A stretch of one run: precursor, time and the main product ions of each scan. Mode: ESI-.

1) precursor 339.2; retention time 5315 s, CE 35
339.2, 46 / 323.4, 282 / 322.5, 63 / 321.2, 999 / 311.2, 73 / 295.3, 81 / 285.3, 39 / 276.1, 79 / 271.1, 51 / 267.3, 40 / 239.2, 40 / 225.1, 40 / 197.0, 100 / 184.0, 89 / 182.9, 566 / 169.8, 73

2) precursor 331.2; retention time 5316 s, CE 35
313.3, 999 / 295.3, 39 / 287.2, 93 / 277.5, 44 / 269.4, 31 / 268.1, 82 / 251.4, 145 / 211.2, 52 / 197.2, 53

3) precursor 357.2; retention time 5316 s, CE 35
343.4, 49 / 342.6, 31 / 341.3, 999

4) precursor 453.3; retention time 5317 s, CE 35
435.2, 123 / 410.1, 32 / 407.4, 999 / 406.7, 34 / 395.3, 33 / 353.5, 31 / 323.5, 36

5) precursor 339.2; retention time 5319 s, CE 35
339.4, 78 / 323.3, 379 / 321.3, 999 / 295.3, 136 / 275.5, 33 / 271.2, 41 / 225.2, 41 / 198.0, 37 / 183.9, 51 / 183.0, 632 / 169.9, 37

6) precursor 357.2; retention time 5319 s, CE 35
343.2, 57 / 341.3, 999

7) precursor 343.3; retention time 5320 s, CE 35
343.2, 32 / 327.3, 114 / 325.2, 999 / 311.2, 78 / 299.4, 79 / 201.1, 33

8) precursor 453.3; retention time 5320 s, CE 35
444.0, 37 / 435.2, 125 / 408.9, 49 / 407.4, 999 / 395.0, 33

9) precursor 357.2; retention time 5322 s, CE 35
341.4, 183 / 339.3, 999 / 323.5, 75 / 313.0, 38 / 311.2, 49 / 299.3, 38 / 297.5, 37 / 285.1, 41 / 271.4, 34 / 257.3, 39 / 187.1, 33

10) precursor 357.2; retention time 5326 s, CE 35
341.3, 191 / 339.3, 999 / 323.4, 40 / 313.2, 36 / 299.4, 52 / 297.4, 48 / 295.2, 38 / 187.2, 48 / 173.1, 30

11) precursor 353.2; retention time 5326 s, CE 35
337.2, 198 / 335.3, 999 / 309.3, 55 / 259.2, 117 / 183.1, 37

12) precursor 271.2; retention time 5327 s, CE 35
255.3, 61 / 253.2, 999 / 236.3, 35 / 235.0, 67 / 227.8, 32 / 227.2, 228 / 225.2, 585 / 209.2, 34 / 204.9, 31 / 198.9, 33 / 171.2, 34 / 127.0, 45

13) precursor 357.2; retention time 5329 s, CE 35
341.2, 245 / 339.3, 999 / 323.3, 84 / 315.3, 30 / 313.1, 44 / 299.2, 46 / 297.5, 32 / 285.2, 66 / 271.3, 34 / 255.4, 45 / 201.1, 32 / 171.1, 44

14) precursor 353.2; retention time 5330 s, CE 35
337.2, 122 / 335.2, 999 / 259.2, 84 / 183.0, 43

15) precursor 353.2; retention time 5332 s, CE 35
337.3, 118 / 335.3, 999 / 325.3, 38 / 309.4, 75 / 259.3, 110

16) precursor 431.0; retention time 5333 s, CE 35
431.1, 144 / 415.2, 290 / 413.5, 737 / 412.6, 999 / 401.4, 62 / 399.1, 45 / 395.2, 205 / 387.1, 199 / 385.5, 305 / 371.3, 90 / 369.4, 98 / 359.4, 92 / 343.3, 45 / 341.5, 271 / 340.0, 94 / 339.3, 331 / 326.6, 39 / 317.0, 54 / 311.1, 78 / 309.3, 61 / 308.3, 78 / 303.3, 120 / 300.3, 118 / 297.1, 34 / 286.1, 51 / 280.9, 477 / 257.0, 84 / 249.4, 73 / 177.8, 137 / 173.9, 62 / 173.0, 61 / 169.0, 347 / 166.7, 45 / 151.1, 191 / 147.1, 39

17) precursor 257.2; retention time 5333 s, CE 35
241.2, 59 / 240.1, 96 / 239.2, 999 / 229.1, 45 / 221.2, 138 / 213.2, 191 / 211.2, 285 / 195.1, 48 / 170.1, 34 / 93.0, 40

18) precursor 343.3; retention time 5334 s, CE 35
343.4, 58 / 327.4, 134 / 325.3, 999 / 315.3, 30 / 311.4, 36 / 299.1, 98 / 285.3, 32 / 275.3, 37 / 249.4, 32 / 234.0, 38 / 151.0, 37

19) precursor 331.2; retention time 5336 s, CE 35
314.7, 38 / 313.4, 999 / 295.3, 39 / 288.1, 39 / 286.9, 125 / 285.1, 146 / 283.3, 62 / 274.2, 47 / 271.0, 120 / 269.6, 85 / 268.1, 92 / 253.2, 134 / 251.2, 421 / 225.3, 36 / 207.0, 55

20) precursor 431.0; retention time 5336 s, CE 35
429.1, 138 / 416.3, 212 / 415.1, 246 / 414.3, 147 / 413.3, 999 / 412.5, 704 / 410.4, 62 / 402.5, 218 / 395.5, 561 / 394.3, 177 / 389.0, 190 / 387.1, 215 / 385.1, 69 / 384.2, 97 / 378.5, 119 / 372.2, 104 / 371.1, 204 / 359.4, 91 / 357.8, 88 / 356.8, 153 / 347.2, 95 / 342.1, 101 / 341.4, 150 / 340.3, 72 / 339.3, 230 / 337.5, 75 / 330.1, 129 / 326.3, 306 / 319.3, 66 / 305.1, 126 / 281.2, 388 / 269.0, 116 / 240.6, 75 / 239.4, 82 / 168.7, 130 / 158.9, 71

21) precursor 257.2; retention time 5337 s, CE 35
242.2, 39 / 241.2, 108 / 240.1, 43 / 239.1, 999 / 221.2, 136 / 215.0, 69 / 213.0, 210 / 211.3, 410 / 195.1, 55 / 179.1, 40

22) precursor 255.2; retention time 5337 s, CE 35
239.2, 60 / 238.0, 86 / 237.1, 999 / 225.4, 44 / 212.2, 34 / 211.2, 985 / 194.9, 31 / 193.3, 84 / 183.2, 50

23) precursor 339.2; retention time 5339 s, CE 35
339.2, 67 / 323.3, 286 / 321.2, 999 / 295.3, 83 / 271.3, 81 / 245.1, 55 / 239.0, 56 / 197.1, 74 / 184.0, 71 / 183.0, 484

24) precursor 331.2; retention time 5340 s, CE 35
315.5, 74 / 313.2, 999 / 295.3, 54 / 287.3, 136 / 285.0, 31 / 269.1, 49 / 251.3, 93 / 234.9, 66

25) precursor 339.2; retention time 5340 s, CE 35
339.3, 95 / 323.2, 400 / 322.2, 31 / 321.3, 999 / 295.1, 101 / 277.1, 54 / 275.1, 33 / 271.2, 51 / 225.4, 74 / 197.0, 35 / 184.1, 129 / 183.1, 728 / 170.0, 60

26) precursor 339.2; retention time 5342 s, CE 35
339.2, 53 / 323.3, 373 / 321.2, 999 / 295.2, 81 / 271.2, 36 / 197.0, 48 / 184.0, 86 / 183.0, 528 / 170.0, 47

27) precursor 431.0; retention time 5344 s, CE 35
431.0, 76 / 413.3, 999 / 412.3, 354 / 403.2, 197 / 396.5, 123 / 395.2, 64 / 394.5, 125 / 387.2, 473 / 385.7, 168 / 384.8, 103 / 383.0, 131 / 372.9, 139 / 369.9, 230 / 368.3, 108 / 363.2, 78 / 345.0, 585 / 343.7, 100 / 340.7, 73 / 331.0, 181 / 326.4, 83 / 315.3, 223 / 303.2, 94 / 282.8, 63 / 281.0, 541 / 275.2, 109 / 261.2, 116 / 232.3, 89 / 229.4, 181 / 227.2, 63 / 202.9, 135 / 191.3, 73 / 180.5, 81 / 177.8, 164 / 169.0, 458 / 155.1, 164 / 149.2, 162

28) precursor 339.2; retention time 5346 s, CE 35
339.2, 56 / 323.3, 506 / 321.3, 999 / 311.2, 53 / 296.3, 43 / 295.2, 154 / 277.3, 77 / 271.3, 41 / 268.3, 33 / 211.9, 54 / 197.0, 73 / 184.0, 59 / 183.0, 531 / 170.0, 42

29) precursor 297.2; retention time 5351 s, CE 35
297.4, 70 / 282.0, 83 / 279.3, 754 / 262.0, 163 / 261.1, 31 / 255.2, 40 / 253.3, 999 / 239.0, 36 / 237.3, 96 / 235.1, 69 / 233.1, 45 / 225.3, 83 / 213.3, 51 / 198.4, 53 / 197.1, 80 / 185.1, 45 / 184.0, 152 / 183.0, 585 / 181.0, 30

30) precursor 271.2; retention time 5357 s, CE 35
255.3, 240 / 253.2, 999 / 251.2, 92 / 244.2, 30 / 243.3, 30 / 241.4, 47 / 235.2, 181 / 227.1, 581 / 225.2, 442 / 204.9, 44 / 199.2, 71 / 159.1, 38 / 157.3, 40 / 142.8, 33

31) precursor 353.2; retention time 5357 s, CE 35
337.3, 179 / 336.1, 34 / 335.3, 999 / 325.5, 68 / 317.3, 32 / 309.3, 57 / 259.3, 53 / 183.0, 42

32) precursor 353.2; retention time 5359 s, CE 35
337.3, 162 / 335.3, 999 / 325.3, 53 / 285.2, 33 / 259.4, 192 / 183.1, 43

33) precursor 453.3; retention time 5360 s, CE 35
435.9, 52 / 435.0, 168 / 409.4, 45 / 407.5, 999

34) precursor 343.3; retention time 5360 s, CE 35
327.2, 90 / 326.2, 44 / 325.3, 999 / 306.4, 50 / 299.9, 54 / 297.1, 41 / 285.2, 46 / 193.0, 43

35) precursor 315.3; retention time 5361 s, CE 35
297.2, 999 / 295.3, 40 / 288.4, 32 / 271.3, 33 / 270.7, 39 / 269.3, 78 / 255.3, 34 / 253.3, 504 / 251.0, 61 / 235.3, 35 / 229.3, 54 / 221.3, 69 / 211.3, 48 / 201.1, 34 / 143.0, 34

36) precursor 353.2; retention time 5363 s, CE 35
337.3, 165 / 336.4, 38 / 335.3, 999 / 309.4, 64 / 295.3, 46 / 291.2, 31 / 259.4, 215

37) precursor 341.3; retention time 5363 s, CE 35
327.5, 128 / 326.4, 38 / 325.3, 999 / 311.3, 125 / 308.4, 46 / 300.9, 37 / 298.9, 72 / 297.2, 42

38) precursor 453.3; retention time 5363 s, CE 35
435.2, 97 / 417.3, 32 / 409.5, 39 / 407.4, 999

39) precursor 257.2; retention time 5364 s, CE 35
241.0, 294 / 239.2, 999 / 221.4, 161 / 215.0, 33 / 213.2, 343 / 211.3, 450 / 202.9, 68 / 197.2, 203 / 196.5, 127 / 195.2, 118 / 171.0, 42 / 163.0, 35 / 130.0, 51 / 115.1, 33

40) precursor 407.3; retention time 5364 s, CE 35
390.3, 999 / 389.5, 405

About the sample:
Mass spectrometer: LTQ-FT (Thermo Fisher Scientific)
Sample: a blank or control run
Project: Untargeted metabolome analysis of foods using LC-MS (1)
